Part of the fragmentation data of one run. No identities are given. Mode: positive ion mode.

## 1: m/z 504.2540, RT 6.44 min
strong (>30%): 359.2031 485.3387 504.2476
medium (5-30%): 133.0848 135.0829 165.0869 171.0547 189.0626 231.1067 247.1328 247.1954 273.1025 297.0741 299.0636 313.0176 329.1575 350.2474 370.1862 373.8561 421.2164 447.3046 461.2818

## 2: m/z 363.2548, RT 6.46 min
strong (>30%): 363.2497
medium (5-30%): 158.9618 226.9503 263.2083 306.6872 361.2338
weak (<5%): 141.0862 160.1230 167.1391 199.9170 222.1072 233.0685 234.1443 240.1864 249.0011 267.1363 270.9329 295.1495 317.2262 321.8840 325.2084 346.3067

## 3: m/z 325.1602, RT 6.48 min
strong (>30%): 325.1561
medium (5-30%): 171.0573 180.0702 189.0683 273.0009 277.2119 284.1283 287.1860 323.2165 323.2558
weak (<5%): 107.9656 123.1146 139.1356 149.1325 159.1173 170.1373 179.1342 201.0161 251.2361 263.1859 274.6971 291.9749

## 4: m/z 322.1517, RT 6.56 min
strong (>30%): 105.0704 171.0639 180.0689 234.1910 320.2263 322.1487
medium (5-30%): 141.0435 160.1154 161.1395 169.9450 172.0685 174.0482 189.0746 217.0903 219.1746 223.0632 243.8989 251.1885 252.9718 283.1196 304.1827 309.1737

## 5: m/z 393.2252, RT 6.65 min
strong (>30%): 123.0770 150.0305 159.1222 165.0504 208.1065 217.0934 223.1275 224.1322 226.1684 235.1355 263.1624 264.1611 270.3107 391.2439
medium (5-30%): 158.9264 177.0491 234.1538 250.1865 261.1073 265.1463 318.9222 327.9420

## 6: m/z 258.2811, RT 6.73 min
strong (>30%): 258.2787
medium (5-30%): 97.1029 107.0824 111.0774 142.1640 150.1346 152.0280 169.0599 173.1281 173.9723 175.0003 176.9566 180.0865 184.0854 210.1763 211.1295 214.1886 223.0725 223.1766 240.2672
weak (<5%): 95.0836 113.1362

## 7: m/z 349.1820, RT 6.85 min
strong (>30%): 349.1799
medium (5-30%): 124.1436 234.1557 248.1353 274.1880
weak (<5%): 123.0440 149.1363 151.0724 177.1102 214.9640 219.1335 219.1747 223.1319 231.1766 249.9129 270.3196 275.1606 278.1583 304.2004 309.1986 328.2089 347.2461

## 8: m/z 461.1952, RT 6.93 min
strong (>30%): 356.1168
medium (5-30%): 339.1322 357.1201 358.1162 428.2088 429.2173 461.1915
weak (<5%): 340.1378 341.1488 359.1186

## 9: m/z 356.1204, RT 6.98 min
strong (>30%): 97.9697 113.0790 135.0391 139.0559 147.1645 175.1082 177.1271 192.1127 193.0833 239.1040 258.1891 258.2851 271.1429 277.2165 281.9453 288.9174 291.1923 293.2105 316.0288 320.2247 341.1780 354.4020

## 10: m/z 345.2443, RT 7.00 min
strong (>30%): 119.0870 131.0858 134.0856 156.9905 165.1664 190.9365 225.0953 239.1975 259.9414 260.0601 278.1251 280.8969 296.1592 299.1913 301.2224 302.8793 305.2462 309.2231 327.1882 343.0775 343.1483 343.2080

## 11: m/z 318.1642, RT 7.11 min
strong (>30%): 105.0677 131.0471 161.0613 171.0797 178.0730 195.0813 239.1019 300.2217 318.1621
medium (5-30%): 103.0555 103.0878 106.0756 133.0610 157.0654 160.1307 193.0949 211.1121 221.0942 225.0089 254.2040 280.7936 291.1935

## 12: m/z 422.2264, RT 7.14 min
strong (>30%): 318.1617
medium (5-30%): 153.0284 162.0646 184.9857 188.0053 197.0991 198.1007 207.0916 225.0923 226.0972 239.1079 240.1148 241.1222 270.1115 303.1346 304.1424 319.1632 320.1606 320.1856 342.1455 419.2458 419.2743

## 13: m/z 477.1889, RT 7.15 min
strong (>30%): 355.1100 356.1135 444.1851
medium (5-30%): 357.1100 445.1870 477.1858
weak (<5%): 446.1823 447.1842

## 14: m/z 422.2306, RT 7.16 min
strong (>30%): 318.1610
medium (5-30%): 105.0687 123.0881 162.0708 179.0809 189.0492 213.0894 225.0894 226.0918 239.1053 240.1166 279.1617 303.1395 304.1393 318.2066 319.1601 320.1603 321.1692 345.2475 347.2336 391.1216 419.7375

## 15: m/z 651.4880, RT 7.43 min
strong (>30%): 235.1295 337.2341
medium (5-30%): 236.1345 338.2366 339.2383
weak (<5%): 124.0504 234.1142 311.2244 319.2189

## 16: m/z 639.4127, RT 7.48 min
strong (>30%): 319.2231 343.2226
medium (5-30%): 320.2269 344.2256 345.2251 639.4075
weak (<5%): 160.1228 210.2507 221.1321 227.1959 235.1359 239.1386 239.1693 266.8986 277.1927 281.1765 325.1793 345.2589 371.1554 396.8734 399.1525 415.2161

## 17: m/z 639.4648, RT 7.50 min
strong (>30%): 319.2230 343.2227
medium (5-30%): 275.1523 320.2253 344.2256
weak (<5%): 92.8648 189.0846 234.1211 294.9376 297.2047 320.1355 345.1920 366.9388 367.2109 383.8975 404.0389 413.8106 422.8638 459.2923 573.2487 610.3361 637.3018

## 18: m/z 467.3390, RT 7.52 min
strong (>30%): 467.3336
medium (5-30%): 121.1001 143.0838 203.1834 237.0323 262.9309 271.1035 276.2033 281.1337 320.2302 357.1198 362.9240 387.2542 388.2565 389.2792 392.0910 421.1972 426.9789 464.2660 464.7769 465.2476 465.3111

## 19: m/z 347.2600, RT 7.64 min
strong (>30%): 147.0823 149.0585 156.1512 159.1148 163.1163 186.1351 193.1485 196.8951 197.1158 198.9559 205.0060 215.0719 221.0053 273.3199 283.0357 304.2351 311.2703 329.2628 331.9477 344.0476 345.1153 345.2324

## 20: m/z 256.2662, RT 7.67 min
strong (>30%): 109.1019 113.0600 158.9642 165.1255 172.1630 184.0340 237.1181 239.1469 240.2699 241.1778 242.1895

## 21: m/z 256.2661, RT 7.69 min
strong (>30%): 256.2633
medium (5-30%): 105.0695 108.9503 140.9115 176.0920 190.1674 219.2103
weak (<5%): 109.0999 113.0961 118.0490 155.9376 180.1561 201.1208 234.7827 239.1423

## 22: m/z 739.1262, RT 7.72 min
strong (>30%): 172.1145 401.0252 739.1202
medium (5-30%): 116.0517 118.0511 173.1175 174.1105 264.9389 319.2141 335.2449 348.2505 350.8888 402.0257 403.0256 404.0192 411.2480 413.2289 413.2638 414.2780 421.0203 447.9116 715.3857

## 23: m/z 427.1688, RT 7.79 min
strong (>30%): 345.2385
medium (5-30%): 166.0860 177.1128 226.9549 346.2426 346.4070 369.2492 392.8206 425.1638
weak (<5%): 113.1277 158.9604 159.1048 208.2331 228.9307 233.1143 242.0595 277.9128 324.3372 328.1657 347.2445 362.9127 425.2574

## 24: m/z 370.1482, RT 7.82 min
strong (>30%): 310.1195 311.1228 338.1168 367.2375
medium (5-30%): 75.9485 156.1336 163.1085 171.1146 185.0963 190.1698 204.0781 221.1056 226.1713 253.1036 295.1117 312.1203 328.2373 339.1147 340.1305 344.2281 368.2462 368.4153

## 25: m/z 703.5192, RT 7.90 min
strong (>30%): 235.1291 363.2503 364.2528
medium (5-30%): 236.1315 275.1615 345.2383 346.2448
weak (<5%): 192.1082 223.1287 226.9525 234.1577 276.1646 291.1605 361.2342 365.2538 701.3990

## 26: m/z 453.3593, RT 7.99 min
strong (>30%): 125.9305 209.0347 212.9780 239.0893 243.1843 259.1286 289.1450 301.1700 307.2205 309.2190 324.2254 333.9044 338.9494 351.2013 367.1975 369.1604 369.2405 370.2511 409.2305 413.2583 418.2267 450.2936

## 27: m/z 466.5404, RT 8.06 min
strong (>30%): 235.1276 295.1854 329.1860 421.2939 463.7740 464.2731 464.9732
medium (5-30%): 121.0582 164.0807 185.0691 194.9324 265.9467 271.1595 287.1449 287.8671 320.2453 383.2068 407.1967 419.9173 461.2641 463.2805 463.9995

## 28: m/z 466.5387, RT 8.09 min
strong (>30%): 466.5321
medium (5-30%): 134.1060 165.0918 189.0870 226.8899 235.1313 268.0800 295.1866 319.2132 341.1219 376.1681 387.2555 388.2537 397.2181 449.2157 463.2817 463.4576
weak (<5%): 261.1100 279.2008 341.1954 408.1932 463.3841

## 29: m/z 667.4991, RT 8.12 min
strong (>30%): 345.2370 346.2435
medium (5-30%): 121.1020 157.0974 171.9407 210.0545 237.0502 263.9323 298.9256 307.2318 313.2602 323.1117 343.1762 359.2056 369.2444 377.0913 387.2499 395.9143 413.2696 430.9186 578.2715 665.4447

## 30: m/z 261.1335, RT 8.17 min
strong (>30%): 261.1299
medium (5-30%): 93.0586 128.9592 135.1246 147.1136 165.0333 183.0415 196.1416 198.0892 213.9262 230.9313 232.0790 241.1806 244.1010 245.0379 252.0567 259.1075 259.1331 259.1972 259.2830

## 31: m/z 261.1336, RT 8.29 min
strong (>30%): 105.0672 109.1016 130.0871 163.1134 165.1251 175.1446 177.1574 189.1637 192.0460 211.0855 213.1203 214.9926 225.0142 229.1138 259.0793 259.1151 259.2145 259.2818

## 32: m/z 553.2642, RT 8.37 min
strong (>30%): 553.2582
medium (5-30%): 117.0690 121.0976 175.9806 214.0657 215.0919 254.1399 295.1799 307.2343 313.1511 327.1922 339.1839 349.1789 350.6979 385.2630 420.1928 427.2372 550.6331 551.2290 551.2817 551.3498 551.4533

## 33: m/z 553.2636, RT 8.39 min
strong (>30%): 419.1742 551.3519
medium (5-30%): 119.0848 189.0819 200.0944 226.9460 235.1333 276.9347 285.1069 346.1476 352.8935 420.1881 438.8092 445.2045 458.4695 466.3056 466.7097 507.1808 509.9950 511.1868 527.8530 550.2584

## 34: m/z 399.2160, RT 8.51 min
strong (>30%): 399.2105
weak (<5%): 138.0835 156.1462 175.0080 207.2032 217.1082 218.9419 231.0807 243.0668 244.0919 254.1467 283.9337 296.3236 307.2034 308.2264 312.6623 331.2156 336.2695 355.0466 394.8426 397.2349 397.2712

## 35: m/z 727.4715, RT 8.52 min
strong (>30%): 399.2095 400.2122
medium (5-30%): 158.9566 215.9864 234.0876 248.1540 252.8760 254.9406 286.0370 320.8660 347.2542 370.1024 387.2532 401.2077 402.2070 445.2196 590.1305 592.7927 603.5795 645.0175 725.3638 725.4048

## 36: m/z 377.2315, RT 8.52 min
strong (>30%): 156.1372
medium (5-30%): 100.0728 145.0905 157.1407 218.9360 247.1987 287.2332 305.3087 321.2368 332.2850 375.1313 375.2425 375.2844 377.2287
weak (<5%): 250.8797 305.1105

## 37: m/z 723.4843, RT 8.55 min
strong (>30%): 399.2087
medium (5-30%): 400.2127 401.2107
weak (<5%): 156.1369 226.9578 234.1423 243.0718 288.9186 298.1454 307.2207 347.2593 348.2613 389.2545 402.2126 408.1940 441.2890 557.1143 563.7529 655.3801 665.4868 679.3074 687.4132

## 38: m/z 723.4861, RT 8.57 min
strong (>30%): 399.2093
medium (5-30%): 400.2130 401.2079
weak (<5%): 157.1553 179.1264 200.9656 223.1351 226.9508 237.1767 244.0829 247.2022 257.1479 301.1434 307.2388 317.1305 348.2472 349.9094 399.3168 403.7716 407.0015 657.3676 657.6508

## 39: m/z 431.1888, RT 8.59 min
strong (>30%): 226.9492 240.9739 248.1425 348.2766 364.6780 429.1722 429.3238
medium (5-30%): 114.0016 158.9590 203.1041 219.1365 221.1386 243.0764 297.2564 305.1177 319.2141 358.1852 367.3128 383.6952 403.9633 415.2276 429.3734

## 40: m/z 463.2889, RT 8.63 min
strong (>30%): 127.1529 220.9222 233.1900 236.1687 242.2976 254.1433 310.1789 319.2136 337.1493 393.2145 401.2351 405.2997 451.2235 461.3245 461.3941 461.7734

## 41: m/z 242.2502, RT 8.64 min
strong (>30%): 109.0975 112.1094 128.0769 140.9560 161.9767 164.1649 168.0948 174.0979 182.1646 183.0952 191.1287 194.1396 202.1347 224.2387

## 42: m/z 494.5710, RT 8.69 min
strong (>30%): 161.1295 162.9358 215.0543 226.9555 242.2843 250.1551 263.2019 288.9215 321.2332 382.8414 413.2764 420.2363 420.2852 424.9003 425.9003 426.8703 454.8798 460.3165 463.2762 482.8369 492.3055 492.8109

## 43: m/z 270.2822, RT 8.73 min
strong (>30%): 270.2789
medium (5-30%): 183.1144
weak (<5%): 100.9309 106.1001 123.1146 132.9886 135.0784 145.1241 158.9667 163.0172 176.9777 186.8826 200.9089 200.9512 225.2118 227.1334 229.2174 240.1003 256.8604 257.8790 259.1077

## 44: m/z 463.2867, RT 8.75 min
strong (>30%): 165.1229 242.2824 251.1667 259.9445 301.1395 369.2835 393.2123 396.2835 404.3112 405.0198 406.1381 406.2825 414.8358 420.3344 445.3751 461.1910 461.2219 461.2818 461.3609

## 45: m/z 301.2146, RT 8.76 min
strong (>30%): 240.2390 257.2505 258.2526 259.2511 283.1678
medium (5-30%): 103.0834 123.1142 145.1213 149.0946 161.1038 165.0099 175.7957 188.1657 194.9722 207.1752 215.1676 225.0976 232.1574 273.1777 276.2488 280.7159 299.2108

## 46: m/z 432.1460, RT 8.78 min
strong (>30%): 226.9490 429.3123
medium (5-30%): 100.9885 116.0503 140.1465 141.1189 158.9579 177.1095 178.0803 224.0834 235.9695 244.9999 259.1100 261.0304 276.0337 279.1407 305.2312 337.1680 339.2311 351.2497 363.1427 430.2862

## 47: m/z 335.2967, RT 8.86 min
strong (>30%): 117.0906 146.0678 155.0116 159.1121 167.0618 178.9822 194.1342 197.9771 201.0893 209.1212 215.0337 227.2231 233.1179 237.1424 264.1034 265.1978 270.9721 280.0699 291.0775 301.8788 322.7294 333.1617

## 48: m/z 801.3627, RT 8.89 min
strong (>30%): 413.2258 432.1396
medium (5-30%): 414.2287 415.2233 433.1454 434.1360 435.1432 801.3588
weak (<5%): 153.0680 226.9520 260.0283 333.7455 371.3330 377.3439 396.2286 397.1522 406.0303 408.1672 409.1564 421.1678 429.1990 435.1859

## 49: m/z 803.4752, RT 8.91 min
strong (>30%): 413.2267 414.2278
medium (5-30%): 415.2205 432.1434
weak (<5%): 801.3487

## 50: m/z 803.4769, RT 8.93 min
strong (>30%): 413.2248
medium (5-30%): 124.0393 175.9597 226.9472 228.9515 269.0002 290.9180 300.9010 324.9715 402.9313 414.2311 415.2259 415.2643 445.1563 497.3009 498.9000 522.6071 786.3447 800.7872 801.4155 801.5002 801.6943

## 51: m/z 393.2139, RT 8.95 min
strong (>30%): 393.2084
medium (5-30%): 125.1300 149.0233 156.1357 187.0593 190.0409 226.9563 246.7513 265.1330 283.1794 296.1555 302.1036 311.1788 312.0255 315.2011 325.1653 327.2430 358.7235 359.2212 369.2793 390.2563 391.2336

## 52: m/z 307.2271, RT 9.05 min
strong (>30%): 305.1564
medium (5-30%): 120.0857 188.8982 212.8531 219.1801 272.8753 282.2187
weak (<5%): 101.0527 159.1395 185.8904 217.1957 236.0890 239.2431 240.8960 254.8797 261.2773 267.0351 270.1501 305.2239

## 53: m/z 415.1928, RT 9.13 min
strong (>30%): 415.1869
medium (5-30%): 116.0527 151.1359 172.1147 226.9473 228.0911 265.1460 293.2003 321.8791 375.2236 382.3197 395.2657 396.4427 401.1595 404.8033 410.7594 413.2549 413.3377 413.3855

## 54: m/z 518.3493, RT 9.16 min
strong (>30%): 268.1555 382.8375 485.2892 500.3357 515.3146 516.3066 518.3480
medium (5-30%): 103.0533 190.0437 226.9563 227.0463 270.3109 276.0763 301.2464 314.9821 415.2330 450.8096 475.1879 479.8545 503.3065 516.2694 516.3616

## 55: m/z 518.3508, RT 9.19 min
strong (>30%): 190.0602 196.1194 207.1058 222.0717 226.9564 229.0932 263.0728 277.0861 287.2095 395.7250 502.0571 515.3066 516.3167 516.3552 518.3502
medium (5-30%): 200.8637 222.9445 242.9892 247.0766 276.0774 353.1477 485.3023

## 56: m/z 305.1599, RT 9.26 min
strong (>30%): 305.1576
weak (<5%): 113.0071 121.0957 135.0044 135.1224 140.0645 184.0637 193.1956 225.9053 225.9711 235.1242 238.9114 239.1729 241.1654 243.1507 266.1129 283.1630 285.1021 301.0739 303.1035 303.1602 303.2250

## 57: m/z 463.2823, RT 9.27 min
strong (>30%): 463.2775
medium (5-30%): 156.1339 190.0822 201.9569 203.9075 215.2530 222.1400 226.9509 242.2790 255.9490 262.8600 288.9155 295.3618 303.2604 310.9088 313.8531 333.7233 343.1586 393.2822 425.3027 428.2383 461.1926

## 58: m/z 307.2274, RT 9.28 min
strong (>30%): 305.1559
medium (5-30%): 91.0574 95.0875 107.9677 121.1023 147.8703 151.1507 154.0642 157.0878 163.1138 163.1494 170.9769 207.1116 235.2005 238.9237 248.1636 262.2150 263.2700 263.8968 270.8790 273.0273 305.2446

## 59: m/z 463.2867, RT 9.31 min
strong (>30%): 135.1129 150.1050 155.1107 177.1125 214.2481 234.0538 242.2821 247.1327 261.9052 273.9879 290.9552 329.2115 350.6794 385.2280 387.3951 391.2791 394.8896 428.2212 429.7753 461.2090 461.2829 463.2823

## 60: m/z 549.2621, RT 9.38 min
strong (>30%): 229.1445 249.1553 253.1167 264.1975 274.0971 290.1754 355.3093 359.2148 367.1792 380.2836 418.2560 481.2947 482.2668 503.3796 512.8127 515.2991 519.3415 530.3115 543.3104 546.3943 547.2980 547.4002

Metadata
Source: Cyanobacteria
Acquired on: maXis
Preparation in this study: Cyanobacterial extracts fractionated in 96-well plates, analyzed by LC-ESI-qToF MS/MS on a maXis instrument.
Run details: method: LC-ESI-qToF MS/MS, maXis
Title: Cyanobacteria
Repository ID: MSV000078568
